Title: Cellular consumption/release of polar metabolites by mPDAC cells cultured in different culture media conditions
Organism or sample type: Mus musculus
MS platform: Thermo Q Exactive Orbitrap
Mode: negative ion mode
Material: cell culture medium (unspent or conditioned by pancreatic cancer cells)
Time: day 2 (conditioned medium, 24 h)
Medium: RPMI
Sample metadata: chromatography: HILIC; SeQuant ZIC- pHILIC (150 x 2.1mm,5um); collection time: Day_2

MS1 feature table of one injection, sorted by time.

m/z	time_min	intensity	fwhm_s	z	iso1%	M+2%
630.825	11.34	4.6e4	19	-	-	-
326.063	11.34	4.2e4	17	-	-	-
197.897	11.34	4.2e4	23	-	-	-
152.928	11.34	2.6e4	27	-	-	-
652.762	11.34	2.0e4	12	-	-	-
294.874	11.34	2.0e4	12	-	-	-
159.449	11.34	2.0e4	23	-	-	-
167.003	11.36	2.5e4	30	-	-	-
335.011	11.36	2.2e4	5	-	-	-
586.765	11.36	1.9e4	48	-	-	-
632.788	11.38	7.3e4	17	-	-	-
168.992	11.38	5.5e4	12	-	-	-
423.999	11.38	3.6e4	10	-	-	-
182.022	11.38	2.7e4	17	-	-	-
266.970	11.38	2.5e4	10	-	-	-
75.000	11.38	2.4e4	13	-	-	-
328.971	11.38	2.1e4	7	-	-	-
753.668	11.38	2.1e4	9	-	-	-
332.984	11.40	1.0e5	11	-	-	-
96.961	11.40	7.8e4	12	-	-	-
335.882	11.40	3.7e4	17	-	-	-
638.014	11.40	3.5e4	11	-	-	-
826.779	11.40	3.0e4	13	-	-	-
523.371	11.40	2.7e4	30	-	-	-
208.206	11.40	2.4e4	15	-	-	-
137.023	11.42	2.2e5	7	-	-	-
96.979	11.42	9.5e4	5	-	-	-
137.039	11.42	4.0e4	13	-	-	-
237.011	11.42	3.0e4	7	-	-	-
159.501	11.42	2.9e4	12	-	-	-
469.208	11.42	2.2e4	19	-	-	-
230.993	11.44	1.9e5	12	-	-	-
74.024	11.44	8.1e4	6	-	-	-
356.930	11.44	6.7e4	10	-	-	-
454.842	11.44	4.9e4	25	-	-	-
159.508	11.44	4.4e4	38	-	-	-
118.015	11.44	4.0e4	11	-	-	-
71.014	11.44	3.7e4	15	-	-	-
94.977	11.44	3.2e4	16	-	-	-
378.890	11.44	3.1e4	18	-	-	-
234.003	11.44	2.8e4	10	-	-	-
518.823	11.44	2.7e4	22	-	-	-
156.937	11.44	2.6e4	39	-	-	-
314.908	11.46	1.7e5	29	-	-	-
276.963	11.46	1.1e5	13	-	-	-
182.998	11.46	7.6e4	13	-	-	-
308.971	11.46	4.1e4	11	-	-	-
108.030	11.46	2.9e4	40	-	-	-
662.389	11.46	2.4e4	12	-	-	-
312.984	11.48	1.6e5	12	-	-	-
532.845	11.48	5.0e4	25	-	-	-
272.949	11.48	4.1e4	11	-	-	-
256.920	11.48	4.0e4	17	-	-	-
472.827	11.48	3.6e4	13	-	-	-
238.912	11.48	3.3e4	35	-	-	-
280.912	11.48	2.9e4	36	-	-	-
258.952	11.48	2.8e4	11	-	-	-
668.004	11.48	2.5e4	7	-	-	-
498.849	11.48	2.2e4	9	-	-	-
220.902	11.48	2.1e4	23	-	-	-
159.567	11.48	2.1e4	70	-	-	-
394.849	11.50	2.0e5	16	1	15	-
137.013	11.50	7.1e4	12	-	-	-
74.024	11.50	5.7e4	8	-	-	-
325.080	11.50	5.4e4	10	-	-	-
358.890	11.50	3.4e4	22	-	-	-
394.037	11.50	3.3e4	11	-	-	-
574.801	11.50	3.0e4	18	-	-	-
137.047	11.50	2.8e4	12	-	-	-
390.962	11.50	2.3e4	13	-	-	-
116.072	11.50	2.3e4	28	-	-	-
423.933	11.50	2.3e4	19	-	-	-
554.828	11.50	2.2e4	17	-	-	-
276.897	11.50	2.1e4	25	-	-	-
294.399	11.50	1.9e4	15	-	-	-
320.970	11.52	1.6e5	11	-	-	-
412.860	11.52	7.2e4	15	-	-	-
434.868	11.52	6.4e4	13	-	-	-
299.018	11.52	3.0e4	7	-	-	-
205.054	11.52	2.7e4	7	-	-	-
137.012	11.52	2.6e4	16	-	-	-
336.879	11.52	2.2e4	13	-	-	-
236.904	11.54	1.4e5	21	-	-	-
255.915	11.54	9.2e4	18	-	-	-
274.874	11.54	6.5e4	24	-	-	-
430.871	11.54	4.8e4	15	-	-	-
316.957	11.54	4.2e4	11	-	-	-
456.850	11.54	3.1e4	16	-	-	-
388.973	11.54	3.1e4	16	-	-	-
356.864	11.54	3.0e4	19	-	-	-
157.125	11.54	2.8e4	54	-	-	-
128.998	11.54	2.7e4	50	-	-	-
143.073	11.54	2.1e4	35	-	-	-
350.904	11.56	2.3e5	13	1	14	-
318.981	11.56	1.5e5	22	-	-	-
410.871	11.56	1.4e5	14	1	20	-
96.979	11.56	9.6e4	4	-	-	-
96.961	11.56	8.0e4	20	-	-	-
165.021	11.56	6.6e4	80	-	-	-
256.912	11.56	6.5e4	17	-	-	-
